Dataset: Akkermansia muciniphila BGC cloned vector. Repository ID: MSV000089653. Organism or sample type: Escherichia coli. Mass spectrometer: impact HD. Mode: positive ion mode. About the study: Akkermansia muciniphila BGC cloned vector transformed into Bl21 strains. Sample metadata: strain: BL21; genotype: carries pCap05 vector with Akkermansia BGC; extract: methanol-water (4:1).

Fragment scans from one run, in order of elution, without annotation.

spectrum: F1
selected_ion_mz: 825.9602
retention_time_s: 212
mz: [227.103, 230.114, 296.197, 344.182, 345.185, 583.324, 584.329, 707.407, 725.418, 726.423]
ab: [24, 20, 20, 100, 21, 39, 13, 21, 46, 17]

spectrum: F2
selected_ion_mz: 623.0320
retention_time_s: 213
mz: [331.954, 393.970, 415.973, 455.988, 475.992, 477.989, 540.007, 541.008, 558.016, 623.032]
ab: [8, 15, 11, 14, 16, 28, 82, 10, 27, 100]

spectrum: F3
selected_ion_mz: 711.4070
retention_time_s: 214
mz: [199.106, 227.102, 298.177, 344.181, 345.188, 397.244, 455.268, 496.314, 583.324, 584.329]
ab: [22, 40, 13, 100, 17, 24, 13, 37, 46, 10]

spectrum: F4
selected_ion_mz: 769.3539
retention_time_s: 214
mz: [215.142, 217.130, 229.155, 230.118, 279.134, 355.163, 473.277, 474.284, 672.307, 769.351]
ab: [8, 4, 6, 4, 4, 4, 17, 4, 8, 100]

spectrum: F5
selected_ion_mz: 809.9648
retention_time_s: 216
mz: [197.127, 200.139, 245.113, 263.141, 360.192, 361.194, 362.202, 383.234, 409.247, 638.354]
ab: [6, 6, 4, 24, 100, 25, 6, 7, 6, 6]

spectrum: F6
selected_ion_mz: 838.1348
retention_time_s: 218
mz: [229.157, 245.113, 246.117, 342.182, 453.246, 455.268, 583.321, 584.327, 653.360, 827.434]
ab: [11, 100, 11, 16, 10, 11, 37, 14, 19, 13]

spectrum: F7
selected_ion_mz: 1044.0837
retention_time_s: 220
mz: [245.114, 246.117, 344.183, 373.174, 554.336, 583.321, 584.326, 827.432, 828.430, 1032.605]
ab: [100, 14, 8, 10, 7, 30, 13, 36, 23, 6]

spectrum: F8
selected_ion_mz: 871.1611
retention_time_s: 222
mz: [227.105, 344.182, 345.185, 453.243, 455.264, 583.326, 584.325, 638.354, 653.357, 654.365]
ab: [11, 100, 17, 12, 15, 39, 13, 23, 31, 12]

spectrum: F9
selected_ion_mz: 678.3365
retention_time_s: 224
mz: [116.072, 183.149, 211.145, 258.067, 325.142, 326.144, 326.208, 353.135, 354.140, 450.189]
ab: [10, 47, 39, 14, 100, 15, 28, 60, 16, 18]

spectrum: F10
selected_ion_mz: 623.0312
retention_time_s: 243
mz: [393.970, 413.978, 415.972, 455.988, 475.993, 477.990, 540.006, 541.008, 558.017, 623.033]
ab: [19, 9, 12, 17, 17, 29, 81, 9, 31, 100]

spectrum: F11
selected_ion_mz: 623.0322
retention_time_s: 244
mz: [393.971, 413.977, 415.971, 455.988, 475.995, 477.989, 540.005, 541.010, 558.016, 623.031]
ab: [16, 12, 10, 17, 15, 32, 83, 9, 27, 100]

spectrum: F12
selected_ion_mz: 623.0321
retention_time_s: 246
mz: [393.971, 413.976, 415.971, 455.988, 475.993, 477.989, 540.006, 541.009, 558.017, 623.032]
ab: [18, 10, 10, 14, 19, 31, 77, 9, 27, 100]

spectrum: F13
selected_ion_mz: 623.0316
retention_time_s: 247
mz: [393.970, 413.977, 415.973, 455.988, 475.994, 477.989, 540.005, 541.010, 558.015, 623.032]
ab: [15, 11, 11, 15, 17, 30, 75, 9, 24, 100]

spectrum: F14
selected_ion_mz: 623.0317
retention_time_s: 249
mz: [393.971, 413.977, 415.973, 455.988, 475.994, 477.989, 540.006, 541.008, 558.016, 623.032]
ab: [16, 14, 12, 17, 18, 35, 84, 11, 29, 100]

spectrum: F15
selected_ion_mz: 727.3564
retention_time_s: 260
mz: [70.066, 183.150, 211.144, 229.157, 326.210, 374.162, 375.165, 402.157, 403.158, 499.208]
ab: [9, 30, 46, 10, 25, 100, 20, 39, 10, 10]

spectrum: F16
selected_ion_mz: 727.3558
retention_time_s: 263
mz: [116.071, 183.148, 211.144, 229.155, 279.085, 307.087, 326.210, 374.160, 375.163, 402.156]
ab: [8, 21, 30, 7, 8, 7, 29, 100, 23, 27]

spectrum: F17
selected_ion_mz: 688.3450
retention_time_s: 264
mz: [183.149, 211.145, 229.154, 268.071, 326.207, 335.151, 336.155, 363.145, 364.152, 460.197]
ab: [53, 58, 6, 29, 21, 100, 20, 47, 16, 14]

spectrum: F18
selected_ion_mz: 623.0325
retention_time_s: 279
mz: [393.971, 413.976, 415.974, 455.989, 475.993, 477.990, 540.006, 541.009, 558.016, 623.033]
ab: [15, 11, 11, 15, 18, 31, 76, 10, 27, 100]

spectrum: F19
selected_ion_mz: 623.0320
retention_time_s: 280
mz: [331.955, 393.972, 413.977, 415.973, 455.988, 475.994, 477.990, 540.006, 558.017, 623.033]
ab: [9, 19, 9, 12, 15, 22, 31, 74, 25, 100]

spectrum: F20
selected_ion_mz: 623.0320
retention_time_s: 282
mz: [393.972, 413.976, 415.973, 455.987, 475.993, 477.990, 540.006, 541.011, 558.016, 623.032]
ab: [15, 10, 10, 16, 18, 28, 77, 9, 27, 100]

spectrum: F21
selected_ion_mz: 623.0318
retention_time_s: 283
mz: [331.954, 393.970, 413.977, 415.972, 455.985, 475.993, 477.988, 540.005, 558.016, 623.032]
ab: [10, 16, 11, 11, 13, 19, 28, 76, 26, 100]

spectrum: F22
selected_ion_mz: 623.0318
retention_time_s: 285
mz: [393.971, 413.976, 415.974, 455.987, 475.994, 477.990, 540.006, 541.010, 558.016, 623.032]
ab: [20, 11, 9, 14, 17, 33, 76, 9, 29, 100]

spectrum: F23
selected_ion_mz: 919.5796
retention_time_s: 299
mz: [294.271, 311.257, 313.273, 314.276, 325.275, 326.277, 448.281, 452.277, 454.291, 466.297]
ab: [8, 11, 100, 27, 48, 16, 8, 10, 10, 23]

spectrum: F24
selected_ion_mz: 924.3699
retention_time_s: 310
mz: [136.062, 159.059, 348.070, 395.272, 396.279, 497.340, 498.341, 499.341, 922.014, 924.369]
ab: [15, 6, 27, 17, 8, 100, 30, 9, 19, 7]

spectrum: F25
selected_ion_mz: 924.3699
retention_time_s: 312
mz: [136.062, 159.060, 341.092, 348.071, 395.274, 497.342, 498.345, 499.344, 922.011, 924.379]
ab: [18, 8, 8, 36, 18, 100, 33, 13, 34, 10]

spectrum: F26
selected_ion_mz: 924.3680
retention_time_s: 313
mz: [136.063, 261.125, 348.070, 349.077, 395.277, 497.340, 498.344, 499.342, 922.006, 924.371]
ab: [9, 6, 27, 8, 16, 100, 21, 10, 42, 8]

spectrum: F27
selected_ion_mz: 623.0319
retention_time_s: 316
mz: [393.970, 413.976, 415.973, 455.989, 475.993, 477.989, 540.006, 541.011, 558.017, 623.032]
ab: [15, 12, 10, 13, 17, 29, 78, 9, 29, 100]

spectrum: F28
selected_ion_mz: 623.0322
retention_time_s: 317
mz: [393.970, 413.978, 415.973, 455.987, 475.994, 477.990, 540.005, 541.010, 558.017, 623.032]
ab: [16, 12, 9, 17, 15, 31, 79, 10, 26, 100]

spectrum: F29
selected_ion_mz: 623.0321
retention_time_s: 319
mz: [393.970, 413.977, 415.974, 455.987, 475.993, 477.989, 540.005, 541.009, 558.015, 623.032]
ab: [14, 10, 9, 18, 18, 26, 78, 9, 29, 100]

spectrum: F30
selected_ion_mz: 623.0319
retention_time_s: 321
mz: [331.954, 393.971, 413.976, 415.972, 455.988, 475.994, 477.989, 540.006, 558.016, 623.032]
ab: [10, 19, 12, 13, 13, 19, 32, 82, 29, 100]

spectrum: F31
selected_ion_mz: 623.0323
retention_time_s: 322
mz: [393.969, 413.976, 415.973, 455.986, 475.994, 477.989, 540.006, 541.006, 558.016, 623.032]
ab: [14, 10, 8, 16, 15, 28, 76, 10, 27, 100]

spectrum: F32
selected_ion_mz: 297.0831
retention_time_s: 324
mz: [225.043, 248.990, 265.022, 267.002, 267.999, 268.996, 281.054, 282.053, 283.031, 284.031]
ab: [27, 14, 19, 57, 14, 10, 16, 11, 100, 18]

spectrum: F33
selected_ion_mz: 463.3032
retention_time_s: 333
mz: [190.122, 191.131, 198.966, 258.184, 259.185, 261.125, 312.236, 325.275, 326.246, 463.302]
ab: [10, 10, 5, 25, 9, 9, 15, 12, 12, 100]

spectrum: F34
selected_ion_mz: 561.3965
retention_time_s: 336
mz: [559.149, 561.397]
ab: [46, 100]

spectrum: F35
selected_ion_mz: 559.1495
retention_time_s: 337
mz: [559.149]
ab: [100]

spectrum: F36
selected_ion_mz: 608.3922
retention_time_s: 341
mz: [109.102, 173.119, 198.149, 229.140, 467.376, 468.377, 469.376, 590.375, 605.418, 606.429]
ab: [18, 13, 9, 7, 100, 38, 14, 7, 10, 7]

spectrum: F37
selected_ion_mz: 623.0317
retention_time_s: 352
mz: [393.971, 413.980, 415.973, 455.989, 475.993, 477.989, 540.006, 541.010, 558.015, 623.032]
ab: [13, 8, 8, 14, 16, 25, 69, 10, 23, 100]

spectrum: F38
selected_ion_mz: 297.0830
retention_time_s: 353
mz: [73.046, 225.043, 265.022, 266.999, 268.000, 268.998, 281.048, 283.032, 284.031, 285.024]
ab: [17, 36, 12, 78, 13, 11, 19, 100, 22, 11]

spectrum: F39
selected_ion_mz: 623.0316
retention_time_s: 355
mz: [393.971, 413.976, 415.973, 455.986, 475.994, 477.989, 540.006, 541.006, 558.018, 623.032]
ab: [20, 13, 12, 17, 22, 33, 85, 11, 30, 100]

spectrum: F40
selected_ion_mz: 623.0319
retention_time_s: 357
mz: [393.972, 413.977, 415.972, 455.987, 475.994, 477.989, 540.006, 541.007, 558.017, 623.032]
ab: [13, 11, 7, 12, 14, 27, 74, 8, 23, 100]

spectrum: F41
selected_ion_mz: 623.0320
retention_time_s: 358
mz: [393.970, 413.977, 415.973, 455.987, 475.993, 477.989, 540.006, 541.007, 558.016, 623.032]
ab: [14, 10, 11, 12, 16, 28, 82, 10, 26, 100]

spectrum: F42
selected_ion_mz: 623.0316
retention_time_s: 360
mz: [393.971, 413.976, 415.971, 455.989, 475.993, 477.988, 540.006, 541.009, 558.016, 623.033]
ab: [13, 9, 9, 12, 14, 25, 70, 9, 23, 100]

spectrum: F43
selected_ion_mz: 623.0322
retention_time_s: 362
mz: [331.953, 393.970, 413.976, 415.973, 455.987, 475.995, 477.989, 540.006, 558.018, 623.032]
ab: [8, 15, 11, 12, 15, 16, 29, 72, 26, 100]

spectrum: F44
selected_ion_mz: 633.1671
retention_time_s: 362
mz: [226.188, 353.263, 367.288, 495.401, 496.412, 631.433, 633.167]
ab: [3, 3, 5, 11, 4, 3, 100]

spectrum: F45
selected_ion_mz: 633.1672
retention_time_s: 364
mz: [367.288, 495.406, 496.404, 633.167]
ab: [1, 4, 1, 100]

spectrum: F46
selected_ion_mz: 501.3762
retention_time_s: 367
mz: [123.117, 364.318, 365.312, 402.376, 430.372, 431.365, 499.428, 501.378]
ab: [12, 8, 2, 3, 24, 5, 2, 100]

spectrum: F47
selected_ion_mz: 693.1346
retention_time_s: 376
mz: [109.101, 123.115, 137.134, 184.074, 337.072, 551.433, 551.501, 552.512, 693.135]
ab: [3, 2, 2, 26, 3, 2, 24, 12, 100]

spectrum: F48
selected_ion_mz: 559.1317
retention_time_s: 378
mz: [223.065, 225.051, 227.042, 287.006, 299.061, 300.065, 301.059, 301.211, 357.067, 559.131]
ab: [8, 8, 6, 8, 8, 5, 11, 17, 12, 100]

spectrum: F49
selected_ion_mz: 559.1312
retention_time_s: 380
mz: [223.063, 225.060, 227.038, 227.056, 287.004, 299.060, 301.057, 301.212, 357.071, 559.132]
ab: [7, 9, 5, 6, 5, 6, 8, 6, 19, 100]

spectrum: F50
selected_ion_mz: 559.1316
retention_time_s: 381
mz: [225.066, 227.041, 299.062, 300.062, 301.060, 302.061, 355.074, 357.069, 557.430, 559.131]
ab: [7, 8, 7, 9, 13, 7, 11, 15, 7, 100]

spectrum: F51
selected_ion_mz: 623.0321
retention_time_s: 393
mz: [393.971, 413.976, 415.971, 455.987, 475.993, 477.988, 540.005, 541.006, 558.016, 623.032]
ab: [14, 10, 11, 12, 13, 29, 75, 8, 23, 100]

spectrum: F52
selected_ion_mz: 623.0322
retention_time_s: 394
mz: [393.970, 413.979, 415.973, 455.986, 475.994, 477.988, 540.006, 541.011, 558.016, 623.031]
ab: [15, 11, 8, 13, 16, 26, 76, 10, 26, 100]

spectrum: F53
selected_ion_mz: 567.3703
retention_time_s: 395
mz: [120.996, 277.178, 278.183, 327.160, 328.167, 567.368]
ab: [6, 100, 14, 62, 7, 16]

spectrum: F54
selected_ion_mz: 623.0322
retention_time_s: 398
mz: [331.954, 393.970, 413.977, 415.972, 455.987, 475.994, 477.990, 540.006, 558.016, 623.032]
ab: [9, 12, 11, 10, 14, 17, 29, 83, 27, 100]

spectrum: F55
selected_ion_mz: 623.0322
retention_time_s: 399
mz: [331.954, 393.970, 415.972, 455.987, 475.994, 477.990, 540.006, 541.009, 558.017, 623.032]
ab: [11, 19, 13, 16, 21, 28, 80, 12, 27, 100]

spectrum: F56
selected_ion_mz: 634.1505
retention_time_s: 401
mz: [287.008, 301.064, 356.071, 357.067, 358.074, 491.415, 634.151]
ab: [10, 9, 7, 11, 13, 13, 100]

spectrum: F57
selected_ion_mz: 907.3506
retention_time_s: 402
mz: [515.196, 886.372, 887.378, 907.351]
ab: [1, 1, 1, 100]

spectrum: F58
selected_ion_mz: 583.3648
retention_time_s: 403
mz: [277.176, 329.171, 401.198, 415.180, 558.016, 581.389, 583.364]
ab: [3, 1, 4, 2, 3, 1, 100]

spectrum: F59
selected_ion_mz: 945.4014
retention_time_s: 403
mz: [119.086, 689.239, 767.290, 768.296, 807.324, 885.369, 886.369, 887.379, 907.343, 908.352]
ab: [20, 13, 22, 15, 26, 100, 51, 16, 21, 9]

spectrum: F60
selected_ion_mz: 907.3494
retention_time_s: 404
mz: [515.202, 886.375, 887.366, 907.350]
ab: [1, 1, 1, 100]
